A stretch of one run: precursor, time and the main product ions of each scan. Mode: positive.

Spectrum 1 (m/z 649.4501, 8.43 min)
m/z       Relative
-------------------
133.0861  35
305.2490  29
647.4100  40
649.4493  1000

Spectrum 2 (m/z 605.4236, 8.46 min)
m/z       Relative
-------------------
133.0903  35
605.4226  1000

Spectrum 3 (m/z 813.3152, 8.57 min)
m/z       Relative
-------------------
109.0281  44
169.0510  73
191.0308  57
197.0803  64
239.0941  70
267.1216  52
279.0948  39
399.1227  59
399.3032  56
409.1484  40
427.1513  107
437.1760  58
455.1832  62
725.2609  40
753.2973  51
754.2901  41
811.4823  43
813.3124  1000

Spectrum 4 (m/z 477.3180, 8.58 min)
m/z       Relative
-------------------
337.1649  70
399.3073  374
400.3103  53
477.3166  1000

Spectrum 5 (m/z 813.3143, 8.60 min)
m/z       Relative
-------------------
109.0306  130
169.0517  39
191.0319  80
197.0822  71
219.0652  71
239.0933  86
279.0843  41
283.2656  47
307.1125  37
427.1557  95
428.1532  40
437.1721  38
455.1956  83
753.2919  53
813.3159  1000

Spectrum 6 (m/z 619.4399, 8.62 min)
m/z       Relative
-------------------
619.4398  1000

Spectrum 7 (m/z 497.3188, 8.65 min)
m/z       Relative
-------------------
177.1177  60
333.1905  77
375.1906  65
377.2159  64
497.3185  1000

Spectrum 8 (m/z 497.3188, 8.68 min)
m/z       Relative
-------------------
144.0835  99
177.1166  100
497.3189  1000

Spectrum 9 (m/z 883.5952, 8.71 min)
m/z       Relative
-------------------
133.0875  36
425.2199  49
883.5950  1000

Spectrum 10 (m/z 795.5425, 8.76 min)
m/z       Relative
-------------------
177.1095  10
383.1807  8
389.2662  9
395.1633  12
425.2135  12
426.2149  9
795.5433  1000

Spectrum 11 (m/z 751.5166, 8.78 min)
m/z       Relative
-------------------
425.2143  15
751.5161  1000

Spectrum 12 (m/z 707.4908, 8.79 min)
m/z       Relative
-------------------
177.1165  10
184.0716  15
283.2707  15
425.2087  13
707.4896  1000

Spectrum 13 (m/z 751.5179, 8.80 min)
m/z       Relative
-------------------
751.5162  1000

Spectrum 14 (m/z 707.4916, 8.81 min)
m/z       Relative
-------------------
133.0897  9
707.4907  1000

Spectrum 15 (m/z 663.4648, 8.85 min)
m/z       Relative
-------------------
661.4075  7
663.4641  1000

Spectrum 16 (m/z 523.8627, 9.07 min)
m/z       Relative
-------------------
133.0872  1000
144.0776  497
177.1128  544
289.1630  374
333.1921  541
377.2147  364

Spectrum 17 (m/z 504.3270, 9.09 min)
m/z       Relative
-------------------
166.0883  47
333.1892  45
502.3301  59
504.3282  1000

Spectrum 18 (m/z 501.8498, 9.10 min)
m/z       Relative
-------------------
133.0854  1000
144.0769  564
166.0905  331
177.1127  767
221.1423  316
333.1926  758
377.2162  433
385.2565  331

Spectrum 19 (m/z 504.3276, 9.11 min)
m/z       Relative
-------------------
166.0892  70
188.1060  53
465.2167  114
504.3269  1000

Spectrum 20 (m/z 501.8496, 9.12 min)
m/z       Relative
-------------------
133.0870  1000
144.0790  936
177.1125  744
377.2197  917

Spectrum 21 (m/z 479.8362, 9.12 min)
m/z       Relative
-------------------
133.0870  1000
144.0777  409
166.0913  486
177.1132  774
265.1707  300
333.1872  757
377.2151  329

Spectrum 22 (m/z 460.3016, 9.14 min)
m/z       Relative
-------------------
460.3012  1000
460.8003  354

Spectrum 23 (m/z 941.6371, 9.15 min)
m/z       Relative
-------------------
471.2364  132
472.2366  54
941.6375  1000

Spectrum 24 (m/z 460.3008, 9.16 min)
m/z       Relative
-------------------
133.0834  111
177.1138  85
178.1168  78
377.2151  72
457.3093  78
460.3000  1000

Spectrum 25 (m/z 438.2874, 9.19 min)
m/z       Relative
-------------------
189.1658  177
203.1811  203
438.2857  1000

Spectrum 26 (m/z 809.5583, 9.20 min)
m/z       Relative
-------------------
386.4013  7
809.5575  1000

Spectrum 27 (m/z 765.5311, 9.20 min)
m/z       Relative
-------------------
283.2594  18
765.5311  1000

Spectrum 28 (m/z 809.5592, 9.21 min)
m/z       Relative
-------------------
386.3959  7
809.5583  1000

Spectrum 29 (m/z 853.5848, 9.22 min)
m/z       Relative
-------------------
133.0859  21
853.5835  1000

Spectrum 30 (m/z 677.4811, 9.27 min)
m/z       Relative
-------------------
677.4805  1000

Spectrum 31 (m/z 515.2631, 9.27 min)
m/z       Relative
-------------------
133.0855  61
142.9376  86
177.1139  34
239.1523  45
395.3135  41
435.3047  37
435.3724  31
436.3697  30
513.3309  30
515.2634  1000

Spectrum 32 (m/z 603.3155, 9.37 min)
m/z       Relative
-------------------
483.3663  70
484.3676  19
523.3608  27
601.3945  12
603.3150  1000

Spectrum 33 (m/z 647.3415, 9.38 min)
m/z       Relative
-------------------
527.3915  55
528.3925  17
567.3844  17
589.4260  8
647.3414  1000

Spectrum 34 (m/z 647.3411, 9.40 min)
m/z       Relative
-------------------
177.1124  10
527.3907  59
528.3898  17
567.3875  9
645.4436  10
647.3409  1000

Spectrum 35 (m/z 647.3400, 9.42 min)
m/z       Relative
-------------------
527.3890  63
647.3404  1000

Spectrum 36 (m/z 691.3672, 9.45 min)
m/z       Relative
-------------------
177.1135  20
571.4237  35
572.4240  21
691.3669  1000

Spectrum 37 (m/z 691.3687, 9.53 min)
m/z       Relative
-------------------
571.4210  37
572.4257  24
688.4672  22
689.4675  24
691.3683  1000

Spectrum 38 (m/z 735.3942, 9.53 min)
m/z       Relative
-------------------
369.3015  22
379.2820  79
380.2829  27
615.4379  38
634.4553  23
635.4604  28
735.3933  1000

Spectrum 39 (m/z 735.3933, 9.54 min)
m/z       Relative
-------------------
184.0715  58
379.2876  54
615.4497  48
634.4491  38
735.3918  1000

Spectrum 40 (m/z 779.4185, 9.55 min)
m/z       Relative
-------------------
369.2954  192
678.4908  64
779.4220  1000

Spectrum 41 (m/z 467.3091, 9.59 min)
m/z       Relative
-------------------
177.1125  128
377.2141  104
467.3088  1000

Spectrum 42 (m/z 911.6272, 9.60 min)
m/z       Relative
-------------------
177.1137  25
911.6266  1000

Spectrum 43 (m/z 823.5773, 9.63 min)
m/z       Relative
-------------------
823.5764  1000

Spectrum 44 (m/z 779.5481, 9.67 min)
m/z       Relative
-------------------
177.1148  14
779.5472  1000

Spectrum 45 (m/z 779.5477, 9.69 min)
m/z       Relative
-------------------
133.0859  9
177.1104  7
184.0720  14
779.5480  1000

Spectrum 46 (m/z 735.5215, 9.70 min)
m/z       Relative
-------------------
734.5798  14
735.5208  1000

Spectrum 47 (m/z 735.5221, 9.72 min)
m/z       Relative
-------------------
133.0853  7
735.5214  1000

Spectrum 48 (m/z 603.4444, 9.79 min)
m/z       Relative
-------------------
601.3915  10
603.4443  1000

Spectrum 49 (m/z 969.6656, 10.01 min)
m/z       Relative
-------------------
177.1144  45
969.6665  1000

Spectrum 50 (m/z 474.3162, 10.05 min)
m/z       Relative
-------------------
133.0875  137
166.0921  110
471.3649  909
472.3702  560
474.3156  1000

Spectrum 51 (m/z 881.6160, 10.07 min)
m/z       Relative
-------------------
877.6646  19
881.6160  1000

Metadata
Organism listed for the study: Homo sapiens
Acquired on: maXis
Material: child mattress dust
Health: asthma
Project: Mattress Dust
Keywords: asthma
